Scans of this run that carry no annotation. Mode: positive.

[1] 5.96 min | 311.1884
Product m/z	Relative intensity
85.1046	203
86.1010	159
105.9649	172
107.0522	155
113.1476	236
123.0486	182
125.0916	179
148.0817	159
193.1211	999
194.1266	314
195.1216	199
195.1521	179
207.2135	182
209.8345	182
217.0838	165
221.1949	297
247.0870	162
272.2295	162
273.1848	169
291.1883	203
292.1982	598
293.1735	196

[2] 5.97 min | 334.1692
Product m/z	Relative intensity
149.0634	331
150.0842	319
207.1449	209
220.9319	192
228.9850	201
248.1663	175
253.2140	999
253.2561	118
254.2206	462
255.2150	192
255.9396	48
256.0255	188
256.3182	105
300.2446	65
305.8022	175
319.2831	144
332.1968	214
332.2252	218

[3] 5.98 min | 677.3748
Product m/z	Relative intensity
218.0925	390
225.1865	283
253.2123	999
277.1949	305
287.1897	363
306.1256	294
333.1683	561
333.2302	390
365.1838	299
367.1505	363
367.2648	289
405.1572	305
410.8311	283
420.1876	283
439.3543	315
451.1710	294
466.7237	294
579.3472	566
596.3339	320
599.3551	289
617.3785	390
677.3743	577

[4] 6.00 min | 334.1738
Product m/z	Relative intensity
146.0398	262
149.0582	375
151.0991	412
168.0337	306
177.1714	300
223.1685	262
227.1148	100
237.2437	287
248.0818	300
253.2122	999
283.0944	319
295.0452	175
317.2120	312
326.9373	237
331.2179	244
332.1931	181

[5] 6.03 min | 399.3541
Product m/z	Relative intensity
95.0899	194
135.1192	259
162.0728	243
163.1121	235
175.1108	239
225.0224	198
226.9500	198
261.1402	49
290.9651	170
292.1939	283
296.2941	999
297.2943	380
306.2786	138
308.0171	97
321.0901	198
338.2336	113
339.2435	170
353.9094	146
357.1536	295
387.3427	243
387.7105	158
389.7134	307

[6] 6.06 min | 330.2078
Product m/z	Relative intensity
91.0492	519
149.0528	679
185.0499	999
191.1021	719
213.0635	506
251.2354	533
269.2692	613
273.8622	666
287.0281	386
289.1335	333
289.9183	586
293.2042	639
295.1955	400
297.2381	480
314.1920	480
315.1829	373

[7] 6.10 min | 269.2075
Product m/z	Relative intensity
118.0757	338
123.8850	95
127.0918	243
133.1002	323
137.9578	57
139.1160	295
142.0838	224
147.9173	33
167.0713	152
198.1854	171
215.0208	304
222.1243	257
223.2130	233
253.2213	233
261.0535	224
269.2076	999

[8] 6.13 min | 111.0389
Product m/z	Relative intensity
78.8327	226
81.5206	263
90.5252	449
91.1384	53
97.0246	36
98.5100	433
99.5096	239
99.5307	999
100.0338	263
108.5362	222

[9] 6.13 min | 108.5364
Product m/z	Relative intensity
89.9561	536
95.0124	417
98.5118	999

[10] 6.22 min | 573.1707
Product m/z	Relative intensity
101.0944	141
227.1327	122
261.1177	99
267.1887	106
275.1268	95
277.1486	126
283.1578	103
303.0862	95
374.0851	126
399.2288	114
404.2453	89
421.8110	149
428.1262	116
440.2005	99
453.3101	89
457.2167	97
514.7556	145
539.4827	108
548.5009	128
568.5331	101
571.0924	114
573.1714	999

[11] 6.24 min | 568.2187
Product m/z	Relative intensity
105.0704	238
149.0565	999
165.1445	266
189.1066	257
193.0803	261
194.0816	261
237.0660	302
244.0900	316
285.7193	206
287.2537	257
289.0624	302
308.1812	192
341.0992	215
342.1055	339
373.7622	358
401.1655	202
443.1418	229
492.2788	192
511.7336	215
535.3074	225
536.3290	211
566.3695	229

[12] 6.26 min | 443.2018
Product m/z	Relative intensity
89.0627	255
123.0787	219
195.1244	180
227.9724	190
232.2213	165
236.1334	187
265.1940	198
277.2148	230
277.9170	194
288.9206	194
308.2859	208
323.1917	169
342.2784	162
343.2758	172
351.0394	169
363.3189	323
392.1819	309
407.3089	205
419.1758	273
419.2265	241
437.1945	478
443.1992	999

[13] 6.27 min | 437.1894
Product m/z	Relative intensity
96.0480	312
118.9738	349
183.0299	439
225.0761	248
233.1279	238
239.9705	259
261.1724	280
262.1725	275
283.1746	264
311.1057	280
327.2033	254
341.2640	999
342.7383	296
357.2345	333
371.1580	602
375.2529	338
389.1642	270
417.7421	275
419.1737	428
421.2244	317
435.3134	270
437.1834	576

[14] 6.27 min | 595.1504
Product m/z	Relative intensity
125.0961	115
139.1137	123
149.0217	125
151.1993	105
178.0563	119
193.0484	252
209.1209	149
259.2099	113
267.1757	121
280.1319	107
341.0988	107
369.1874	103
378.2338	103
385.0953	192
389.0348	107
395.1323	121
543.3545	117
553.1387	113
559.2994	143
577.1339	999
578.1321	309
593.3729	107

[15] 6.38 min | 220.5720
Product m/z	Relative intensity
90.9766	336
105.0297	999
160.9889	442

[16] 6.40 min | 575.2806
Product m/z	Relative intensity
168.0415	124
195.0606	115
275.1930	138
321.2364	138
324.2793	122
328.2327	162
330.1949	138
337.2292	124
373.2745	122
448.1866	120
451.2895	115
455.3311	230
458.8550	127
460.2230	134
476.1248	115
491.2872	129
495.3096	134
496.3358	124
496.4207	117
529.0067	122
556.3885	129
575.2837	999

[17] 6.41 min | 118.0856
Product m/z	Relative intensity
114.3788	176
118.0860	999

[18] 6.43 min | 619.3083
Product m/z	Relative intensity
89.0591	95
161.0749	90
167.1357	86
183.1027	101
191.1875	78
217.1221	92
222.1542	86
337.1053	94
363.2379	90
397.2893	92
440.1678	90
469.2487	101
483.2745	103
497.1477	130
499.3560	178
502.3517	79
505.2745	86
529.2906	98
551.0140	94
576.2960	81
595.0828	82
619.3073	999

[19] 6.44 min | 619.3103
Product m/z	Relative intensity
123.0612	55
125.0918	57
182.0927	68
189.1124	57
239.0823	53
283.1381	51
293.1738	57
321.2366	53
322.1779	56
322.2430	130
399.2332	53
409.1449	58
419.2961	55
420.1677	93
455.9981	67
499.3612	205
499.4286	54
539.4233	64
558.3413	55
601.4038	88
603.4043	69
619.3094	999

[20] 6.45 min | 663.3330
Product m/z	Relative intensity
219.1039	101
221.1331	88
266.1631	98
275.1569	98
297.2864	93
309.1280	83
319.2550	101
356.9832	83
371.1585	98
489.3374	93
489.7157	92
499.3264	90
524.4218	93
543.3809	226
544.3998	132
583.4404	90
596.3151	83
625.4798	85
659.9137	87
660.3580	106
660.4807	90
663.3359	999

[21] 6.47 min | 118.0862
Product m/z	Relative intensity
106.5408	252
118.0848	999

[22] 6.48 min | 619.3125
Product m/z	Relative intensity
109.0652	584
133.0981	714
162.0174	817
217.1222	506
236.1093	506
249.1478	973
267.1696	571
293.1739	662
305.1390	766
331.2003	675
337.1091	869
337.2222	999
459.2644	532
461.3629	610
486.9921	597
499.3639	740
525.7066	532
531.3875	571
539.4189	558
540.0101	571
565.2964	519
616.3654	623

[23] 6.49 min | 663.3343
Product m/z	Relative intensity
135.1125	356
279.2115	356
293.2081	316
313.2137	345
315.2858	286
332.0258	310
341.1913	304
343.2102	339
373.1637	374
439.3677	321
471.2623	316
475.3667	304
503.3596	391
513.2423	351
530.3572	304
544.3786	298
551.8080	304
645.4429	333
660.4116	333
660.4833	362
661.4448	532
663.3376	999

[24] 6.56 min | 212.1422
Product m/z	Relative intensity
113.8925	127
129.9314	146
133.1026	264
135.1081	192
168.0776	179
170.0955	208
192.0929	195
193.0032	133
195.1218	127
212.1408	999

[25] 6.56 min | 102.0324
Product m/z	Relative intensity
88.0227	876
88.1104	181
89.1454	159
97.0271	109
97.4776	362
99.5315	999

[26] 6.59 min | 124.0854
Product m/z	Relative intensity
89.0253	894
91.0247	999
102.0362	959
110.0389	815
124.0855	605

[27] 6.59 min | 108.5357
Product m/z	Relative intensity
87.0092	458
90.9431	167
96.0131	346
98.0161	999
105.0135	312

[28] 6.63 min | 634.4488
Product m/z	Relative intensity
133.0819	348
169.9875	375
175.0977	361
178.1115	368
184.0695	342
209.1238	381
247.2016	348
251.1346	453
289.7051	414
291.0737	539
291.2322	999
311.1899	342
318.2538	368
371.1534	342
373.2667	329
415.3038	427
577.2169	368
591.7746	388
599.4109	348
617.3471	408
617.4266	821
631.3823	394

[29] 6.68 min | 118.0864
Product m/z	Relative intensity
118.0864	999
118.4043	46
118.4368	107

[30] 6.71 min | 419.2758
Product m/z	Relative intensity
105.0378	143
114.0876	123
137.1324	120
138.9051	116
163.0801	134
165.0883	158
171.1376	91
220.1731	147
231.1259	125
263.1873	105
287.1863	123
297.2733	203
298.2806	223
301.1477	103
318.1970	118
367.3181	91
398.2364	118
399.9083	94
414.1822	112
417.2627	114
417.3767	221
419.2751	999

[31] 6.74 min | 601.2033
Product m/z	Relative intensity
97.0971	225
115.0729	246
123.0787	221
133.0887	508
207.1392	282
232.0365	307
234.0729	233
267.1303	282
325.2393	229
353.1993	254
373.1861	225
383.1872	369
458.7783	225
465.2776	242
469.2870	303
471.3651	282
477.1186	237
479.1516	323
479.2879	221
503.8228	229
578.3590	213
601.2045	999

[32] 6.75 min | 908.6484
Product m/z	Relative intensity
84.9391	261
95.0841	304
111.1196	362
119.9669	236
247.0089	246
267.1238	217
332.3332	241
333.3451	309
345.1791	256
359.1609	270
383.1786	241
397.2493	314
413.1554	290
456.3459	241
495.2740	241
516.0827	246
566.3691	304
742.6615	275
846.0023	304
882.3973	227
892.5005	222
908.6438	999

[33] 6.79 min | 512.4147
Product m/z	Relative intensity
101.0586	939
101.0965	879
121.0997	805
133.0912	671
171.0936	671
175.0979	865
183.1350	895
212.0985	626
221.1391	701
223.0945	760
227.1270	984
257.2424	999
288.2725	805
314.0126	641
327.2037	865
328.2078	626
333.0987	701
337.2112	984
414.7534	641
427.0334	910
505.3460	879
510.2155	701

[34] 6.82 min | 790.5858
Product m/z	Relative intensity
128.1541	251
177.1152	327
183.2130	312
221.1123	237
241.1887	303
283.1748	270
289.1709	317
303.9523	279
323.1562	265
331.1711	241
377.2180	308
384.8626	303
420.8729	237
423.8349	237
492.7778	440
536.0257	265
618.9786	298
686.3353	232
755.3878	251
767.4725	308
773.5519	360
790.5934	999

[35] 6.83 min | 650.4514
Product m/z	Relative intensity
140.0721	134
144.9177	158
158.9649	182
307.1597	211
332.9316	148
347.1544	124
350.8273	140
365.2334	156
422.0400	137
443.2301	134
467.3599	150
509.6181	208
515.7714	148
547.3334	129
570.4574	185
571.5380	185
599.3625	163
647.4049	385
647.4176	448
647.9213	185
648.4077	140
650.4489	999

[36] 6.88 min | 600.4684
Product m/z	Relative intensity
110.0743	269
133.0874	293
134.0883	263
137.0627	275
177.1124	287
220.1408	335
255.1738	269
283.9514	305
307.1910	329
403.1432	323
441.2693	353
477.1622	329
499.3439	293
549.3257	305
558.3879	299
569.3918	281
583.4438	341
584.3892	293
585.4614	275
593.9385	275
597.2521	275
600.4612	999

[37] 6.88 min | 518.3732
Product m/z	Relative intensity
123.0795	95
131.0691	120
155.1036	106
217.1366	90
217.2040	94
227.0819	99
239.0907	82
263.0940	104
305.2499	88
328.9823	82
330.1155	87
359.2101	88
368.9012	113
375.2205	80
428.5050	78
464.2449	106
492.9719	85
507.4886	99
515.3651	92
516.3864	97
516.8260	102
518.3723	999

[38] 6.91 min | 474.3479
Product m/z	Relative intensity
114.1048	133
133.0912	213
153.0901	161
161.0951	118
175.0348	149
175.1111	140
216.8557	130
268.2332	173
273.0440	118
295.9341	161
307.1740	123
308.0002	123
315.1904	125
324.3870	152
333.2330	128
355.2914	125
424.1873	140
427.3293	154
455.3303	137
457.2048	118
471.3226	196
474.3498	999

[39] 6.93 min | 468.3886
Product m/z	Relative intensity
99.1195	241
132.9881	397
133.0844	618
140.0676	236
154.1250	256
187.8271	336
207.1768	261
242.1656	251
283.1773	492
293.2150	266
352.7556	311
359.3275	381
370.3006	236
370.7321	598
371.7328	306
415.2236	301
449.1222	311
451.3647	613
452.3588	618
461.8288	296
462.3330	246
468.3828	999

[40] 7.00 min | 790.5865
Product m/z	Relative intensity
83.0589	201
133.0842	230
177.1068	280
178.1122	308
183.2061	206
184.2099	193
216.9229	210
259.1045	226
315.2890	263
324.1362	234
328.8417	226
337.1928	222
353.3004	255
446.2066	214
467.3771	255
490.3668	214
500.1795	218
759.4418	210
779.4477	206
788.4648	214
788.5932	210
790.5897	999

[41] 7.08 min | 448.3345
Product m/z	Relative intensity
133.0836	763
172.1067	351
203.0881	351
221.1332	478
232.1308	394
239.1893	466
252.1662	369
255.1456	351
272.2595	357
285.2403	363
334.1918	363
340.2046	642
344.9876	357
348.7217	751
350.2135	363
351.2746	533
369.2934	720
413.2887	999
428.2792	436
439.8325	363
440.3137	406
442.8037	369

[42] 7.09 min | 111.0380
Product m/z	Relative intensity
87.0018	939
100.0062	999

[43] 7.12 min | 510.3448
Product m/z	Relative intensity
111.1177	172
123.0789	146
133.0895	120
140.0675	156
142.9384	125
164.1245	136
201.0647	136
205.1900	143
269.1796	159
271.2338	136
311.2946	955
312.2987	323
312.3417	117
327.2055	203
331.2004	133
413.3264	295
431.3869	133
477.3724	128
495.3677	120
507.3235	125
507.9461	164
510.3465	999

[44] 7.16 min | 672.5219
Product m/z	Relative intensity
115.1112	456
157.1206	496
173.1518	839
177.1076	519
227.1480	400
231.1957	576
248.1697	424
322.1743	392
356.2436	392
382.2425	567
425.2727	488
427.1031	416
439.3298	480
488.2958	431
525.1641	416
559.2577	400
587.0646	503
626.2258	456
630.0424	416
640.9271	392
656.4885	448
672.5152	999

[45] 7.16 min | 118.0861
Product m/z	Relative intensity
99.9524	260
118.0857	999

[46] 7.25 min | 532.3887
Product m/z	Relative intensity
99.1135	120
155.1086	127
181.1202	86
220.8198	90
245.1879	108
250.1183	109
251.2167	81
263.1683	102
269.2303	102
274.0664	122
303.1800	117
312.2607	81
330.9035	81
348.1145	126
377.2026	113
377.2644	86
397.2655	106
466.1790	113
522.5933	117
528.4265	106
530.3511	244
532.3863	999

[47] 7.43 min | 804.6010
Product m/z	Relative intensity
89.0594	70
99.1195	80
114.1324	71
116.0712	65
117.0898	80
119.0825	70
125.1334	85
133.0866	164
139.1632	70
177.1171	119
177.9320	71
207.0251	66
219.0981	65
221.1391	70
329.3217	75
372.2579	80
457.3282	67
474.8553	70
785.2926	72
787.5762	97
802.8264	65
804.6037	999

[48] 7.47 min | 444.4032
Product m/z	Relative intensity
89.0572	216
133.0865	199
134.0170	206
181.0988	206
228.1467	182
245.2128	196
285.2494	244
311.2934	999
312.2946	357
312.3175	175
322.1636	165
325.3112	144
342.1427	196
351.2595	182
383.3043	251
387.8128	155
390.3106	206
407.3293	179
409.2977	161
420.2858	151
441.3029	161
444.4027	460

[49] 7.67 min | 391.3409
Product m/z	Relative intensity
89.0590	490
97.1041	527
107.0708	490
133.0865	345
149.0243	472
177.1133	509
195.1214	999
195.1495	472
197.1290	291
201.1547	454
211.2393	300
233.1007	527
238.9032	263
251.0465	318
261.8058	345
285.2828	509
292.1160	409
355.1561	427
358.1747	490
389.3213	327

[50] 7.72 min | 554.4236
Product m/z	Relative intensity
89.0632	458
102.0642	999
117.0874	495
133.0842	568
141.1636	431
164.1065	779
165.0833	541
215.1230	697
271.2630	550
303.2388	440
306.9194	403
331.6995	642
339.2878	449
344.3340	412
348.2146	376
355.2499	504
401.2216	468
507.3051	385
509.4270	486
537.4310	605
537.4857	495
538.4909	623

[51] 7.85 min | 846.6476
Product m/z	Relative intensity
101.0946	81
115.1108	147
116.1140	114
117.0929	74
140.0864	83
159.1165	88
173.1573	288
231.1982	80
283.2588	83
291.2134	76
331.1752	96
367.2237	88
367.2808	81
392.9154	120
407.0049	77
438.9970	108
589.3586	86
643.1340	80
808.0013	108
829.6449	96
844.0776	90
846.6524	999

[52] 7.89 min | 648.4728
Product m/z	Relative intensity
89.0591	95
156.9811	84
173.0024	81
189.0031	81
231.1232	104
265.1620	100
290.1387	83
301.2091	83
303.1282	98
335.1882	104
367.2063	84
368.1764	87
487.2860	84
523.4435	87
594.4817	83
615.1961	96
632.4049	92
645.4077	93
645.6517	89
646.1620	100
646.5157	152
648.4732	999

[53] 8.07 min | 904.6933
Product m/z	Relative intensity
79.1031	156
99.0798	156
115.1110	238
173.1509	242
174.1558	133
176.1305	137
209.1556	118
225.1121	161
231.1944	122
283.2551	122
289.2453	116
292.0753	118
307.1180	174
410.9402	154
459.2385	116
542.7202	139
545.3307	161
631.3602	131
725.3787	114
808.3099	150
892.3585	124
904.6918	999

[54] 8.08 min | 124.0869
Product m/z	Relative intensity
112.0436	190
124.0863	999

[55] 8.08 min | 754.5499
Product m/z	Relative intensity
101.0965	417
115.1129	787
117.0904	410
124.0821	496
141.1659	443
174.1547	391
177.1114	715
243.1703	437
269.7165	463
270.2162	404
272.1969	397
272.6985	384
336.8716	496
397.3892	443
656.5728	430
663.6314	516
715.9434	443
737.5026	470
744.0603	629
751.5725	642
752.0709	999
752.5858	609

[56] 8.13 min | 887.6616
Product m/z	Relative intensity
100.0837	213
115.1125	510
115.1392	198
116.1161	195
117.0907	156
165.0784	177
166.0888	195
173.1534	999
175.1383	300
231.1950	324
233.0737	165
239.2324	189
249.2008	165
290.2336	156
347.2659	156
447.8042	210
477.1323	156
481.3755	159
518.0996	165
528.8107	153
529.3229	159
607.5871	177

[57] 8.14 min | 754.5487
Product m/z	Relative intensity
101.0964	515
115.1107	827
158.9623	440
173.1512	701
173.1763	515
174.1592	418
176.1296	440
223.1892	515
228.0595	462
231.1906	641
243.1706	529
269.7098	581
270.2259	522
284.2596	470
405.3334	470
428.3032	425
602.4421	462
733.6363	455
740.1336	477
743.0570	425
751.5758	999
754.5416	969

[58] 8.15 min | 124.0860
Product m/z	Relative intensity
123.0964	375
124.0444	424
124.0868	999
124.1064	497

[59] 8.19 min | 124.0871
Product m/z	Relative intensity
107.9490	178
124.0853	999

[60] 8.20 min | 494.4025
Product m/z	Relative intensity
87.0431	999
103.0730	306
117.0670	349
151.1531	322
169.0508	333
175.0427	289
230.9238	289
258.9927	300
269.1554	268
287.2710	273
315.2222	262
347.8032	349
381.2668	322
385.7877	273
404.6938	306
407.3015	295
423.2869	333
439.3342	322
443.0170	295
450.3065	246
477.3798	295
494.4044	611

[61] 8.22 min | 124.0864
Product m/z	Relative intensity
75.7379	158
124.0864	999

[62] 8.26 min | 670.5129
Product m/z	Relative intensity
89.0592	564
133.1005	490
134.0908	537
156.0958	574
189.0142	555
205.0990	509
205.1445	583
215.1292	555
222.9077	453
283.2656	574
362.3183	444
366.8657	462
447.3083	675
471.3229	537
473.1806	647
507.3327	509
622.8731	462
633.4058	527
653.4803	490
659.4652	490
668.4885	999
670.5146	657

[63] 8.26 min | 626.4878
Product m/z	Relative intensity
89.0592	297
91.0684	266
97.1012	216
177.1125	432
185.0800	243
205.1417	239
255.1711	248
298.1614	203
311.2361	230
360.2249	225
371.2212	203
372.2312	239
391.3369	234
452.2918	257
481.2886	211
485.3707	230
595.4279	239
621.4351	203
623.5182	279
624.3398	239
624.4270	243
626.4835	999

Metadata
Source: Homo sapiens
MS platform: maXis
Run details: clinical group: healthy; method: C18 positive ESI, maXis Q-TOF; time: week 8.5; treatment: personal products resumed; material: skin swab, Arm
Project: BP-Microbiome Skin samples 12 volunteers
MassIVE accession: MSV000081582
